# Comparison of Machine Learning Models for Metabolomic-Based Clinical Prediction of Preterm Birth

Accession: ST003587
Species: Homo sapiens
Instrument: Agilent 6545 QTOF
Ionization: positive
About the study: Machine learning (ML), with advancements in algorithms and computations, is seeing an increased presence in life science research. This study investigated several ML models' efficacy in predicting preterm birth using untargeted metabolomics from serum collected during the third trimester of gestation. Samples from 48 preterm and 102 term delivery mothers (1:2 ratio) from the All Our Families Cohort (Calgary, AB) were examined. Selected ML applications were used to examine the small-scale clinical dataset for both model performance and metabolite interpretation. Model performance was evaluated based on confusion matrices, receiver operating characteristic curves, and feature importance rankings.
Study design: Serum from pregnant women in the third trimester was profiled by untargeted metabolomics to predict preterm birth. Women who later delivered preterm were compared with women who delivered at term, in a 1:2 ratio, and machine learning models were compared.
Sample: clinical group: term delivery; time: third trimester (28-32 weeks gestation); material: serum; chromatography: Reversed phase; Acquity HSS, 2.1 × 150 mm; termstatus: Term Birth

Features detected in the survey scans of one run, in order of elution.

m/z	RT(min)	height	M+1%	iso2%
464.311	10.65	1.7e3	20	-
337.107	10.65	6.3e3	10	-
236.164	10.65	1.6e3	22	-
355.079	10.65	1.2e3	-	-
277.179	10.66	5.2e3	16	-
483.201	10.66	3.8e3	19	-
489.218	10.66	3.6e3	18	-
418.222	10.66	2.0e3	37	-
101.096	10.66	2.0e3	-	-
262.143	10.66	1.8e3	-	-
416.276	10.66	1.7e3	22	-
357.187	10.66	1.0e3	44	-
437.205	10.66	5.1e3	16	9
178.580	10.66	2.5e3	22	-
501.174	10.66	1.1e3	-	-
797.491	10.66	1.1e3	39	-
98.984	10.66	1.1e3	-	-
199.093	10.67	1.5e3	28	-
239.615	10.67	1.3e3	-	-
568.890	10.70	1.1e3	-	-
684.960	10.71	2.0e3	28	-
565.409	10.71	1.5e3	-	-
687.939	10.71	1.1e3	-	-
693.474	10.72	3.8e3	33	-
570.866	10.73	3.0e3	39	-
688.518	10.73	1.7e3	38	-
510.353	10.73	9.4e2	-	-
567.887	10.73	5.2e3	62	-
685.462	10.73	1.3e3	-	-
371.275	10.73	1.1e3	-	-
283.223	10.74	1.0e3	-	-
453.292	10.75	5.9e3	-	-
451.315	10.75	2.2e3	33	-
687.437	10.75	1.5e3	-	-
448.336	10.75	1.2e3	45	-
503.353	10.75	9.8e2	34	-
570.365	10.76	5.7e3	-	-
331.187	10.77	5.3e3	23	-
508.374	10.77	2.0e3	31	-
465.244	10.77	1.4e3	24	-
124.964	10.77	1.3e3	-	-
883.594	10.77	1.3e3	-	-
453.793	10.78	2.6e3	39	-
450.814	10.79	5.2e3	-	-
548.352	10.80	5.8e3	-	-
140.951	10.80	1.7e3	-	-
335.124	10.80	1.3e3	-	-
281.171	10.80	1.3e3	26	-
546.877	10.81	1.3e3	-	-
665.425	10.81	2.1e3	73	-
378.319	10.83	1.5e3	21	-
545.874	10.84	6.0e3	53	-
662.947	10.84	2.4e3	69	-
543.396	10.84	1.5e3	67	-
548.853	10.85	3.3e3	35	-
295.166	10.85	2.4e3	18	-
409.197	10.85	2.6e3	21	-
513.001	10.85	1.2e3	-	-
70.991	10.86	2.3e3	-	-
431.278	10.89	3.9e3	49	-
649.448	10.89	2.4e3	33	-
157.083	10.89	1.2e3	-	-
379.186	10.89	4.6e3	20	-
428.801	10.89	3.2e3	45	-
643.412	10.89	2.9e3	67	-
269.247	10.90	2.5e3	21	-
640.934	10.91	3.0e3	31	-
140.068	10.91	1.8e3	-	-
69.994	10.92	5.4e3	-	-
495.292	10.92	3.9e3	26	-
331.187	10.92	2.3e3	20	-
834.612	10.92	1.2e3	43	-
644.492	10.92	1.1e3	43	-
524.863	10.92	9.9e2	-	-
329.207	10.92	9.3e2	-	-
339.156	10.92	4.1e3	16	39
641.436	10.92	2.2e3	-	-
839.568	10.92	1.8e3	41	-
369.127	10.94	1.7e3	-	-
526.840	10.95	2.8e3	-	-
205.086	10.96	1.2e3	-	-
57.069	10.96	9.7e2	-	-
523.861	10.96	5.2e3	59	-
526.339	10.97	4.8e3	20	-
521.383	10.97	1.4e3	56	-
324.216	10.97	3.3e3	21	-
409.197	10.98	1.9e3	-	-
618.921	11.00	3.4e3	29	-
621.399	11.00	3.2e3	62	-
616.443	11.01	9.8e2	-	-
498.326	11.01	9.5e2	-	-
619.422	11.02	2.1e3	-	-
795.542	11.02	1.9e3	-	-
790.586	11.02	1.0e3	50	-
406.788	11.04	1.2e3	40	-
354.262	11.04	1.2e3	-	-
379.187	11.04	5.4e3	18	-
353.207	11.04	1.7e3	-	-
547.377	11.04	1.3e3	34	-
499.370	11.05	1.4e3	-	-
309.205	11.05	1.3e3	-	-
542.424	11.05	1.0e3	35	-
504.326	11.06	4.6e3	-	-
349.176	11.06	6.3e3	17	4
409.265	11.06	2.0e3	47	-
605.421	11.06	1.1e3	-	-
498.398	11.07	1.5e3	36	-
503.353	11.08	2.4e3	-	-
504.827	11.08	2.5e3	-	-
713.981	11.08	9.6e2	82	-
331.223	11.09	2.6e3	24	-
327.228	11.09	2.1e3	21	-
501.848	11.10	5.2e3	52	-
454.372	11.10	1.3e3	26	-
596.908	11.10	3.6e3	62	-
459.328	11.10	3.4e3	21	-
505.329	11.10	9.5e2	-	-
319.223	11.11	1.3e3	-	-
599.385	11.11	3.5e3	56	-
415.302	11.12	5.4e3	19	-
410.346	11.12	9.7e2	29	-
594.430	11.13	1.1e3	-	-
371.275	11.14	6.0e3	20	-
186.583	11.14	1.1e3	-	-
694.445	11.15	9.5e2	-	-
692.469	11.16	1.0e3	-	-
691.968	11.18	1.2e3	49	-
482.814	11.20	1.9e3	-	-
182.961	11.20	9.7e2	-	-
482.314	11.21	4.7e3	17	-
361.176	11.21	1.6e3	-	-
477.357	11.21	1.1e3	-	-
297.239	11.22	1.3e3	22	-
577.372	11.22	3.6e3	50	-
574.895	11.22	3.5e3	67	-
479.835	11.23	3.8e3	52	-
751.515	11.24	1.7e3	-	-
572.417	11.26	1.1e3	-	-
670.456	11.27	1.3e3	-	-
672.432	11.28	1.3e3	83	-
349.176	11.28	1.2e3	-	-
391.186	11.28	1.2e3	-	-
669.955	11.29	1.7e3	29	-
609.338	11.31	4.8e3	29	7
463.301	11.32	9.9e2	41	-
439.188	11.32	1.7e3	30	34
458.324	11.33	1.3e3	-	-
419.275	11.33	1.1e3	33	-
509.307	11.34	9.9e2	27	-
552.882	11.34	3.4e3	56	-
375.249	11.34	1.9e3	29	-
321.239	11.34	1.3e3	-	-
460.299	11.35	2.5e3	20	-
331.223	11.35	1.8e3	21	-
361.176	11.35	1.4e3	-	-
457.822	11.36	2.6e3	24	-
524.369	11.37	4.9e3	25	-
546.351	11.37	1.3e3	43	-
555.359	11.37	2.9e3	61	-
693.473	11.39	1.3e3	-	-
647.942	11.39	1.7e3	69	-
688.518	11.40	1.3e3	39	-
460.801	11.40	1.3e3	-	-
223.987	11.40	1.1e3	-	-
707.489	11.40	9.5e2	-	-
650.921	11.42	1.0e3	-	-
390.296	11.42	1.2e3	-	-
550.404	11.42	1.1e3	-	-
644.492	11.43	2.4e3	31	-
649.447	11.43	2.0e3	-	-
650.420	11.43	1.7e3	-	-
600.466	11.46	3.4e3	28	-
327.228	11.46	2.1e3	29	-
605.421	11.47	2.8e3	31	-
533.848	11.47	1.5e3	-	-
625.929	11.47	2.1e3	-	-
438.286	11.48	1.4e3	-	-
530.869	11.48	2.7e3	23	-
528.391	11.49	1.0e3	60	-
628.908	11.50	1.0e3	-	-
556.440	11.50	3.6e3	34	-
561.395	11.50	3.2e3	-	-
315.228	11.52	1.3e3	-	-
325.213	11.52	1.1e3	-	-
435.808	11.52	1.1e3	55	-
353.172	11.52	9.8e2	-	-
533.346	11.53	2.3e3	-	-
626.430	11.53	1.2e3	48	-
512.414	11.53	3.8e3	25	-
531.370	11.54	1.7e3	-	-
517.369	11.54	3.8e3	22	-
628.407	11.54	1.5e3	37	-
233.189	11.55	2.6e3	18	-
468.387	11.55	2.7e3	-	-
473.343	11.56	4.4e3	23	-
512.502	11.57	3.4e3	29	-
424.361	11.59	1.1e3	-	-
429.317	11.60	4.3e3	25	-
341.265	11.60	1.2e3	-	-
644.492	11.60	1.2e3	34	-
649.447	11.60	1.1e3	37	-
385.291	11.61	1.6e3	25	-
509.357	11.62	1.4e3	35	-
511.333	11.63	2.0e3	57	-
105.953	11.63	1.9e3	-	-
606.394	11.63	1.6e3	58	-
508.856	11.65	2.1e3	-	-
605.421	11.65	1.5e3	-	-
600.466	11.65	1.4e3	37	-
331.223	11.65	9.8e2	-	-
604.417	11.65	1.2e3	47	-
603.915	11.67	1.8e3	-	-
556.440	11.68	1.8e3	35	-
561.395	11.68	1.7e3	28	-
512.414	11.70	1.9e3	-	-
311.218	11.70	1.0e3	-	-
517.369	11.71	2.0e3	30	-
376.317	11.71	2.2e3	29	-
549.337	11.71	1.5e3	31	-
738.428	11.73	1.8e3	36	14
743.383	11.73	1.3e3	49	24
473.343	11.73	2.8e3	27	-
468.387	11.73	1.3e3	32	-
582.404	11.74	1.1e3	-	-
429.317	11.75	3.4e3	25	-
694.402	11.76	2.3e3	40	22
699.358	11.76	2.1e3	44	21
581.902	11.76	1.6e3	-	-
297.239	11.76	3.3e3	15	-
487.343	11.76	1.1e3	-	-
315.228	11.77	5.4e3	20	-
385.291	11.77	3.2e3	26	-
341.265	11.77	2.9e3	17	-
584.380	11.77	1.3e3	66	-
111.116	11.79	2.0e3	-	-
650.376	11.79	3.6e3	34	17
199.169	11.79	3.0e3	-	-
655.331	11.80	3.4e3	36	15
486.843	11.80	1.5e3	24	-
489.320	11.81	1.4e3	47	-
606.350	11.82	4.3e3	33	15
611.306	11.83	4.5e3	33	15
313.233	11.84	1.6e3	25	-
359.150	11.84	1.5e3	20	43
567.279	11.86	6.2e3	34	13
562.324	11.86	2.6e3	37	15
518.297	11.88	1.5e3	41	-
523.253	11.89	5.8e3	27	13
122.096	11.89	1.7e3	-	-
562.367	11.90	1.2e3	58	-
466.533	11.91	2.7e3	32	-
479.227	11.91	3.7e3	32	12
559.889	11.91	1.5e3	-	-
474.273	11.92	9.4e2	36	-
347.194	11.92	1.2e3	-	-
435.201	11.93	1.4e3	31	-
279.231	11.93	1.0e3	-	-
335.150	11.94	4.5e3	18	32
473.286	11.94	1.9e3	31	22
707.489	11.95	1.0e3	42	-
702.534	11.96	1.3e3	45	-
540.533	11.97	4.7e3	35	-
663.463	11.98	1.5e3	37	-
658.508	11.99	2.2e3	35	-
311.254	12.01	2.8e3	21	-
397.377	12.01	1.0e3	-	-
352.320	12.01	1.9e3	25	-
614.482	12.02	3.1e3	32	-
509.380	12.03	6.9e3	23	7
619.437	12.03	2.1e3	38	-
140.068	12.03	1.6e3	-	-
475.301	12.04	2.8e3	23	-
531.363	12.04	2.5e3	-	-
459.268	12.05	7.0e3	23	5
489.353	12.05	3.1e3	27	-
533.379	12.05	1.7e3	31	-
460.361	12.05	1.4e3	34	-
415.304	12.05	1.3e3	32	-
511.335	12.05	1.0e3	-	-
226.951	12.05	3.9e3	-	-
432.330	12.05	2.1e3	29	-
90.976	12.05	2.0e3	-	-
421.109	12.05	1.4e3	-	-
513.351	12.05	9.9e2	-	-
570.456	12.06	4.0e3	30	6
575.411	12.06	3.6e3	29	10
326.161	12.06	1.4e3	-	-
487.338	12.06	1.2e3	38	-
491.368	12.06	1.2e3	27	-
537.339	12.06	1.2e3	29	-
485.111	12.07	2.8e3	40	25
463.129	12.07	1.0e3	45	-
531.384	12.08	3.5e3	31	-
526.430	12.08	4.8e3	-	-
537.876	12.10	1.1e3	64	-
527.433	12.10	1.3e3	26	-
487.358	12.11	4.4e3	-	-
482.403	12.12	3.2e3	27	-
443.333	12.13	6.0e3	22	-
118.122	12.15	1.7e3	-	-
438.377	12.15	1.6e3	-	-
488.362	12.15	1.0e3	-	-
394.351	12.15	1.0e3	-	-
399.306	12.16	2.5e3	-	-
355.280	12.16	2.3e3	-	-
124.087	12.16	2.2e3	-	-
256.262	12.19	1.7e3	-	-
329.246	12.21	3.9e3	20	-
453.153	12.21	1.1e3	-	-
333.275	12.23	1.0e3	-	-
373.210	12.24	6.5e3	19	-
563.354	12.24	2.1e3	28	-
509.379	12.25	1.9e3	28	-
441.199	12.26	1.4e3	29	-
311.150	12.26	3.4e3	18	35
379.137	12.27	1.4e3	-	-
535.395	12.28	1.2e3	32	-
520.580	12.28	9.9e2	-	-
91.504	12.31	3.8e3	-	-
467.275	12.31	1.2e3	26	-
508.579	12.32	1.2e3	38	-
490.351	12.32	2.1e3	-	-
809.500	12.34	1.8e3	41	-
349.210	12.37	3.0e3	21	-
305.246	12.37	4.0e3	24	-
140.067	12.37	2.0e3	-	-
365.160	12.37	1.3e3	24	-
429.153	12.38	2.2e3	24	40
535.395	12.38	2.0e3	40	-
417.197	12.38	1.4e3	28	-
619.500	12.38	1.9e3	33	-
364.164	12.39	2.5e3	-	-
568.564	12.41	1.1e3	-	-
381.203	12.42	2.0e3	21	38
282.278	12.42	9.9e2	-	-
139.988	12.43	2.4e3	-	-
115.964	12.43	1.8e3	-	-
114.956	12.43	1.6e3	-	-
101.964	12.43	1.6e3	-	-
100.956	12.44	2.8e3	-	-
682.361	12.44	2.4e3	32	-
284.910	12.44	1.4e3	-	-
186.980	12.44	5.9e3	8	12
145.954	12.44	3.0e3	-	-
140.995	12.44	2.8e3	-	-
126.967	12.44	1.7e3	-	-
141.983	12.44	1.1e3	-	-
99.968	12.45	3.9e3	-	-
123.091	12.45	3.3e3	-	-
142.991	12.45	1.1e3	-	-
85.941	12.45	1.6e3	-	-
659.285	12.47	2.4e3	29	-
451.301	12.47	1.0e3	31	-
376.317	12.48	1.6e3	25	-
525.316	12.48	3.1e3	28	-
140.068	12.49	2.6e3	-	-
343.221	12.49	1.4e3	32	-
533.379	12.49	1.1e3	31	-
463.338	12.49	6.1e3	22	-
559.395	12.49	2.9e3	31	-
405.153	12.49	2.9e3	20	-
485.320	12.49	2.8e3	23	-
513.352	12.49	2.4e3	28	-
437.192	12.49	2.0e3	26	-
90.976	12.49	2.0e3	-	-
515.368	12.49	1.7e3	27	-
511.335	12.49	1.6e3	29	-
398.263	12.49	1.1e3	37	-
633.467	12.49	1.1e3	40	-
491.368	12.49	1.0e3	-	-
489.353	12.50	3.9e3	26	-
425.135	12.50	1.5e3	28	-
341.159	12.50	1.4e3	-	-
325.210	12.50	1.2e3	-	-
393.197	12.50	9.9e2	27	-
557.378	12.50	3.0e3	32	-
281.247	12.50	1.4e3	-	-
353.264	12.50	1.3e3	-	-
509.319	12.50	1.2e3	28	-
707.375	12.50	1.2e3	50	54
461.322	12.50	1.1e3	28	-
583.392	12.50	1.0e3	-	-
561.410	12.51	4.0e3	26	-
487.338	12.52	3.2e3	30	-
531.362	12.52	2.8e3	36	-
640.343	12.52	1.4e3	38	-
635.483	12.52	1.0e3	45	-
340.165	12.53	1.9e3	-	-
553.343	12.53	1.0e3	27	-
381.203	12.55	2.7e3	-	-
383.199	12.55	1.1e3	-	-
548.611	12.57	1.0e3	-	-
477.353	12.58	1.0e3	34	-
270.278	12.58	9.3e2	-	-
186.980	12.60	5.6e3	-	-
101.964	12.60	1.4e3	-	-
100.956	12.60	2.7e3	-	-
139.987	12.60	2.3e3	-	-
70.991	12.60	1.1e3	-	-
536.611	12.61	1.3e3	-	-
